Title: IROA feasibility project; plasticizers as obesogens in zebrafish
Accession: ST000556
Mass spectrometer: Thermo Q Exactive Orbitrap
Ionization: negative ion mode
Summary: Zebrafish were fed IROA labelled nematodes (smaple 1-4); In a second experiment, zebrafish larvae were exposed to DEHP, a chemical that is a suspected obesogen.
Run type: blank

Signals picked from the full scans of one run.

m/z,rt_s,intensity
121.052,876,4.9e3
295.228,876,9.9e3
277.145,877,1.6e4
136.051,877,5.9e3
112.989,877,1.0e4
962.538,877,5.4e3
444.891,877,4.8e3
851.565,877,5.5e3
249.964,878,4.5e3
459.163,878,8.9e3
854.578,879,5.9e3
172.958,879,4.6e3
163.063,879,4.4e3
112.999,880,1.4e4
92.928,880,9.3e3
829.574,880,7.0e3
92.007,881,2.3e4
298.887,881,6.0e3
925.370,881,4.5e3
92.025,881,2.8e4
297.244,881,8.7e3
455.207,881,5.4e3
136.910,882,6.7e3
851.565,883,5.9e3
92.025,883,2.5e4
299.260,883,1.6e4
145.051,883,8.5e3
879.220,883,5.0e3
131.036,884,1.0e4
121.052,884,6.5e3
82.971,884,6.9e3
295.228,885,4.7e3
535.168,885,5.9e3
122.036,886,1.0e4
107.044,886,9.3e3
134.036,886,9.3e3
121.052,886,9.2e3
136.051,886,8.2e3
124.052,886,7.7e3
132.057,886,7.6e3
